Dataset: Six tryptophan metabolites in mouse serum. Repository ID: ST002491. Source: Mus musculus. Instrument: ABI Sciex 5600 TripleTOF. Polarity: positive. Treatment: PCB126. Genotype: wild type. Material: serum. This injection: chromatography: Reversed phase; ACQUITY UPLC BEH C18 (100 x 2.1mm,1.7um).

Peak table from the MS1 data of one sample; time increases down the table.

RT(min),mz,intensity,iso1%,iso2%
4.60,297.135,4.4e2,-,-
4.60,183.100,3.7e2,-,-
4.60,160.097,3.1e2,-,-
4.60,372.102,2.2e2,-,-
4.60,390.253,2.1e2,-,-
4.60,171.993,1.5e2,-,-
4.60,311.121,1.3e2,-,-
4.63,365.086,8.6e2,-,-
4.63,258.887,1.0e2,-,-
4.67,211.095,8.2e2,-,-
4.67,153.091,4.5e2,-,-
4.67,139.963,1.2e2,-,-
4.71,257.981,1.8e3,15,-
4.71,305.158,1.6e3,-,-
4.71,232.977,1.2e3,12,-
4.71,134.060,1.2e3,-,-
4.71,277.013,7.1e2,-,-
4.71,133.052,3.4e2,-,-
4.71,316.184,3.3e2,-,-
4.71,426.313,3.1e2,-,-
4.71,313.143,2.4e2,-,-
4.71,214.112,2.4e2,-,-
4.71,349.990,2.0e2,-,-
4.71,231.161,1.8e2,-,-
4.71,360.208,1.6e2,-,-
4.71,487.291,1.4e2,-,-
4.71,468.325,1.3e2,-,-
4.71,241.883,8.4e1,-,-
4.75,308.963,1.4e3,11,-
4.75,390.188,1.3e3,-,-
4.75,292.991,9.9e2,-,-
4.75,132.044,8.3e2,-,-
4.75,325.093,5.2e2,-,-
4.75,492.975,4.9e2,-,-
4.75,305.156,4.8e2,-,-
4.75,318.039,4.5e2,-,-
4.75,251.964,3.6e2,-,-
4.75,287.079,3.5e2,-,-
4.75,327.180,3.4e2,-,-
4.75,399.983,2.6e2,-,-
4.75,128.970,2.0e2,-,-
4.75,126.967,1.8e2,-,-
4.75,231.007,1.5e2,-,-
4.75,388.202,1.4e2,-,-
4.75,279.184,1.4e2,-,-
4.87,130.159,6.1e2,-,-
4.87,173.118,1.9e2,-,-
4.87,155.106,1.7e2,-,-
4.87,536.163,1.2e2,-,-
4.87,291.953,1.1e2,-,-
4.87,119.086,9.4e1,-,-
4.91,377.148,9.1e2,-,-
4.91,185.079,3.6e2,-,-
4.91,216.128,2.7e2,-,-
4.91,258.143,2.7e2,-,-
4.91,274.171,2.5e2,-,-
4.91,348.071,2.4e2,-,-
4.91,153.054,2.4e2,-,-
4.91,327.141,2.2e2,-,-
4.91,385.223,2.2e2,-,-
4.91,184.986,1.9e2,-,-
4.91,223.988,1.9e2,-,-
4.91,69.012,1.9e2,-,-
4.91,279.180,1.7e2,-,-
4.91,332.212,1.6e2,-,-
4.91,53.844,1.4e2,-,-
4.91,101.060,1.4e2,-,-
4.91,139.074,1.2e2,-,-
4.95,213.111,1.8e3,-,-
4.95,125.060,1.1e3,-,-
4.95,115.075,3.3e2,-,-
4.95,137.096,2.6e2,-,-
4.95,512.346,2.6e2,-,-
4.95,232.004,1.9e2,-,-
4.95,56.965,1.5e2,-,-
4.95,100.957,1.3e2,-,-
4.95,56.049,1.1e2,-,-
4.95,80.050,9.0e1,-,-
4.99,253.105,1.5e3,-,-
4.99,195.102,3.6e2,-,-
4.99,177.091,2.7e2,-,-
4.99,286.137,2.5e2,-,-
4.99,299.112,1.5e2,-,-
5.03,271.117,8.9e2,-,-
5.03,263.141,1.9e2,-,-
5.07,295.130,2.1e3,-,-
5.07,211.095,1.7e3,-,-
5.07,171.101,7.2e2,-,-
5.07,153.090,5.0e2,-,-
5.07,360.207,2.1e2,-,-
5.07,308.086,1.8e2,-,-
5.07,454.308,1.8e2,-,-
5.07,205.089,1.6e2,-,-
5.07,235.095,1.5e2,-,-
5.07,294.194,1.5e2,-,-
5.07,129.053,1.1e2,-,-
5.07,503.319,1.1e2,-,-
5.07,193.925,9.9e1,-,-
5.07,151.038,9.4e1,-,-
5.07,91.014,6.5e1,-,-
5.11,257.100,2.0e3,-,-
5.11,251.186,3.7e2,-,-
5.11,144.101,3.2e2,-,-
5.11,184.059,2.5e2,-,-
5.11,387.200,2.4e2,-,-
5.11,71.929,2.4e2,-,-
5.11,281.104,2.2e2,-,-
5.11,308.208,2.2e2,-,-
5.11,255.060,2.1e2,-,-
5.11,303.145,2.1e2,-,-
5.11,445.243,2.1e2,-,-
5.11,221.080,2.0e2,-,-
5.11,437.274,1.8e2,-,-
5.11,358.203,1.8e2,-,-
5.11,591.374,1.7e2,-,-
5.11,432.270,1.7e2,-,-
5.11,301.134,1.6e2,-,-
5.11,234.098,1.6e2,-,-
5.11,223.094,1.6e2,-,-
5.11,490.308,1.6e2,-,-
5.11,225.112,1.4e2,-,-
5.11,241.069,1.4e2,-,-
5.11,302.164,1.3e2,-,-
5.11,172.957,1.3e2,-,-
5.11,245.080,1.3e2,-,-
5.11,73.944,9.1e1,-,-
5.11,145.954,8.5e1,-,-
5.15,407.190,1.1e3,-,-
5.19,349.185,1.4e3,-,-
5.19,123.044,1.5e2,-,-
5.23,358.197,2.6e2,-,-
5.23,641.449,8.4e1,-,-
5.27,245.137,1.1e3,-,-
5.27,821.367,1.7e2,-,-
5.27,473.273,1.4e2,-,-
5.27,355.108,1.4e2,-,-
5.31,258.018,2.2e3,-,-
5.31,286.013,1.6e3,-,-
5.31,232.155,1.2e3,-,-
5.31,445.279,4.1e2,-,-
5.31,287.146,3.9e2,-,-
5.31,368.272,3.5e2,-,-
5.31,496.342,2.8e2,-,-
5.31,388.241,2.5e2,-,-
5.31,165.093,2.3e2,-,-
5.31,167.070,2.0e2,-,-
5.31,396.269,1.9e2,-,-
5.31,448.300,1.9e2,-,-
5.31,177.950,1.7e2,-,-
5.31,112.007,1.1e2,-,-
5.31,62.024,1.0e2,-,-
5.35,231.061,1.0e3,-,-
5.35,141.091,7.4e2,-,-
5.35,155.070,3.0e2,-,-
5.35,410.280,2.2e2,-,-
5.35,149.023,2.1e2,-,-
5.35,269.099,1.8e2,-,-
5.35,125.096,1.5e2,-,-
5.35,137.964,1.2e2,-,-
5.35,110.960,9.4e1,-,-
5.39,505.336,4.0e2,-,-
5.39,346.198,3.8e2,-,-
5.39,569.391,2.6e2,-,-
5.39,122.096,1.9e2,-,-
5.39,245.100,1.7e2,-,-
5.39,627.434,1.5e2,-,-
5.39,231.159,1.3e2,-,-
5.39,528.375,1.2e2,-,-
5.43,289.140,2.0e3,-,-
5.43,299.046,1.5e3,-,-
5.43,311.121,1.3e3,-,-
5.43,249.072,6.8e2,-,-
5.43,101.060,3.2e2,-,-
5.47,188.073,1.2e3,-,-
5.47,319.175,8.1e2,-,-
5.47,330.196,3.1e2,-,-
5.47,244.124,2.0e2,-,-
5.47,229.099,1.7e2,-,-
5.47,193.926,9.6e1,-,-
5.51,241.105,2.0e3,-,-
5.51,431.098,1.8e3,-,-
5.51,183.102,9.3e2,-,-
5.51,605.391,3.8e2,-,-
5.51,525.364,3.4e2,36,-
5.51,208.944,3.2e2,-,-
5.51,133.928,2.5e2,-,-
5.51,163.076,2.2e2,-,-
5.51,258.886,2.1e2,-,-
5.51,542.394,2.1e2,-,-
5.51,187.925,1.8e2,-,-
5.51,308.209,1.7e2,-,-
5.51,161.096,1.7e2,-,-
5.51,191.068,1.6e2,-,-
5.51,171.100,1.6e2,-,-
5.51,487.289,1.6e2,-,-
5.51,272.156,1.6e2,-,-
5.51,185.115,1.4e2,-,-
5.51,316.183,1.3e2,-,-
5.51,172.956,1.2e2,-,-
5.55,541.394,1.4e2,-,-
5.59,383.146,1.0e3,-,-
5.59,321.167,8.4e2,-,-
5.59,98.961,1.8e2,-,-
5.59,183.064,9.6e1,-,-
5.59,341.096,8.9e1,-,-
5.62,265.106,1.5e2,-,-
5.66,395.265,2.6e2,-,-
5.66,355.072,1.9e2,-,-
5.70,95.085,1.3e3,-,-
5.70,417.247,4.8e2,-,-
5.70,475.288,4.3e2,-,-
5.70,373.098,4.2e2,-,-
5.70,378.169,4.1e2,-,-
5.70,352.238,3.9e2,-,-
5.70,257.248,2.8e2,-,-
5.70,503.282,2.2e2,-,-
5.70,215.090,1.9e2,-,-
5.70,591.374,1.7e2,-,-
5.74,271.116,1.9e3,-,-
5.74,511.347,4.5e2,-,-
5.74,483.356,3.6e2,-,-
5.74,723.409,3.3e2,-,-
5.74,182.984,2.6e2,-,-
5.74,490.306,2.4e2,-,-
5.74,245.100,2.3e2,-,-
5.74,115.963,2.1e2,-,-
5.74,116.071,2.0e2,-,-
5.74,98.984,1.9e2,-,-
5.74,172.976,1.8e2,-,-
5.74,56.012,1.7e2,-,-
5.78,285.279,4.0e2,-,-
5.78,459.257,4.0e2,-,-
5.78,448.294,3.4e2,-,-
5.78,772.299,2.2e2,-,-
5.78,336.129,2.0e2,-,-
5.78,83.997,2.0e2,-,-
5.78,279.181,1.7e2,-,-
5.78,207.100,1.6e2,-,-
5.78,349.183,1.3e2,-,-
5.82,289.163,8.6e2,-,-
5.82,156.966,2.7e2,-,-
5.82,385.220,2.4e2,-,-
5.86,316.061,1.8e3,-,-
5.86,317.066,7.1e2,-,-
5.90,153.091,1.6e3,-,-
5.90,267.120,4.3e2,-,-
5.90,337.222,3.5e2,-,-
5.90,415.232,3.0e2,-,-
5.90,396.265,2.5e2,-,-
5.90,445.130,1.9e2,-,-
5.90,209.116,1.7e2,-,-
5.94,564.888,1.6e3,-,-
5.94,283.115,5.2e2,-,-
5.94,822.266,4.2e2,-,-
5.94,329.157,2.4e2,-,-
5.98,243.121,9.8e2,-,-
5.98,533.333,9.2e2,-,-
5.98,834.481,8.2e2,-,-
5.98,96.960,7.7e2,-,-
5.98,387.236,7.1e2,-,-
5.98,499.289,6.8e2,-,-
5.98,467.323,6.6e2,-,-
5.98,335.127,5.6e2,-,-
5.98,371.102,5.5e2,-,-
5.98,395.266,4.5e2,-,-
5.98,126.965,3.6e2,-,-
5.98,67.021,3.4e2,-,-
6.02,313.137,3.7e2,-,-
6.06,225.110,1.8e3,-,-
6.06,532.208,1.1e3,-,-
6.10,255.058,1.9e2,-,-
6.10,98.984,1.5e2,-,-
6.10,110.960,9.3e1,-,-
6.14,375.192,4.3e2,-,-
6.18,308.086,2.7e2,-,-
6.18,316.179,1.6e2,-,-
6.22,201.112,1.9e3,-,-
6.22,219.060,1.4e3,-,-
6.22,111.081,1.3e3,-,-
6.22,139.075,1.1e3,-,-
6.22,123.080,9.7e2,-,-
6.22,239.091,7.1e2,-,-
6.22,707.411,7.0e2,-,-
6.22,181.083,4.7e2,-,-
6.22,259.152,3.0e2,-,-
6.22,169.086,2.8e2,-,-
6.22,124.086,2.3e2,-,-
6.22,153.053,1.1e2,-,-
6.22,215.016,1.0e2,-,-
6.26,276.126,1.8e3,-,-
6.26,333.190,8.9e2,21,-
6.26,413.264,6.8e2,-,-
6.26,341.121,5.5e2,-,-
6.26,332.215,4.5e2,-,-
6.26,445.278,3.5e2,-,-
6.26,172.977,3.2e2,-,-
6.26,184.986,2.4e2,-,-
6.26,279.095,2.4e2,-,-
6.26,245.100,2.1e2,-,-
6.26,129.054,1.9e2,-,-
6.26,259.116,1.7e2,-,-
6.26,214.114,1.7e2,-,-
6.26,56.964,1.6e2,-,-
6.26,628.429,1.5e2,-,-
6.26,61.007,1.5e2,-,-
6.26,239.125,1.5e2,-,-
6.26,410.283,1.5e2,-,-
6.26,349.181,1.0e2,-,-
6.30,255.120,1.4e3,-,-
6.30,481.262,9.9e2,-,-
6.30,275.161,4.3e2,-,-
6.30,179.106,4.0e2,-,-
6.30,161.096,8.9e1,-,-
6.34,285.131,1.7e3,-,-
6.42,344.207,6.5e2,-,-
6.42,429.247,2.0e2,-,-
6.42,123.964,1.4e2,-,-
6.42,241.886,1.2e2,-,-
6.42,91.013,1.0e2,-,-
6.46,233.092,9.6e2,-,-
6.46,610.360,5.6e2,58,-
6.46,125.060,4.9e2,-,-
6.46,395.263,3.5e2,-,-
6.46,205.085,3.4e2,-,-
6.46,818.480,3.4e2,65,-
6.46,155.106,3.1e2,-,-
6.46,327.181,2.6e2,-,-
6.46,194.117,2.5e2,-,-
6.46,561.327,2.1e2,-,-
6.46,541.399,2.1e2,-,-
6.46,193.084,1.8e2,-,-
6.46,591.374,1.8e2,-,-
6.46,158.153,1.5e2,-,-
6.46,137.964,1.5e2,-,-
6.46,249.111,1.3e2,-,-
6.46,84.994,8.8e1,-,-
6.50,223.095,1.9e3,-,-
6.50,226.106,4.6e2,-,-
6.50,204.123,4.1e2,-,-
6.50,231.078,4.0e2,-,-
6.50,159.963,2.7e2,-,-
6.50,328.186,2.2e2,-,-
6.50,181.121,2.0e2,-,-
6.50,415.236,2.0e2,-,-
6.50,119.086,1.9e2,-,-
6.50,490.304,1.8e2,-,-
6.50,294.196,1.5e2,-,-
6.50,148.933,9.4e1,-,-
6.54,125.096,4.4e2,-,-
6.54,245.078,2.4e2,-,-
6.54,258.141,2.1e2,-,-
6.54,231.098,1.9e2,-,-
6.54,139.963,1.0e2,-,-
6.57,293.197,3.0e2,-,-
6.57,55.934,2.6e2,-,-
6.57,210.933,1.7e2,-,-
6.57,330.199,1.6e2,-,-
6.57,209.934,1.3e2,-,-
6.57,79.021,1.2e2,-,-
6.57,249.186,1.2e2,-,-
6.61,316.211,1.6e3,-,-
6.61,215.126,1.3e3,20,-
6.61,360.213,8.9e2,-,-
6.61,130.064,7.5e2,-,-
6.61,425.312,5.1e2,-,-
6.61,335.127,4.7e2,-,-
6.61,179.107,4.5e2,-,-
6.61,929.549,4.3e2,-,-
6.61,357.189,4.0e2,-,-
6.61,547.349,3.8e2,-,-
6.61,459.258,3.7e2,-,-
6.61,368.268,3.1e2,-,-
6.61,208.944,2.8e2,-,-
6.61,387.199,2.4e2,-,-
6.61,371.206,2.3e2,-,-
6.61,151.112,2.3e2,-,-
6.61,145.930,2.2e2,-,-
6.61,98.961,2.1e2,-,-
6.61,526.363,2.0e2,-,-
6.61,570.389,1.9e2,-,-
6.61,221.154,1.4e2,-,-
6.61,214.113,1.4e2,-,-
6.61,416.234,1.3e2,-,-
6.61,310.230,1.1e2,-,-
6.61,62.024,1.1e2,-,-
6.61,221.080,1.1e2,-,-
6.61,221.116,1.0e2,-,-
6.61,77.999,1.0e2,-,-
6.65,377.215,6.3e2,-,-
6.65,236.165,4.0e2,-,-
6.65,374.227,3.1e2,-,-
6.65,512.347,3.1e2,-,-
6.65,505.332,3.0e2,-,-
6.65,426.311,2.7e2,-,-
6.65,279.120,2.7e2,-,-
6.65,207.100,2.3e2,-,-
6.65,338.220,2.2e2,-,-
6.65,313.907,2.1e2,-,-
6.65,365.140,2.0e2,-,-
6.65,476.271,1.6e2,-,-
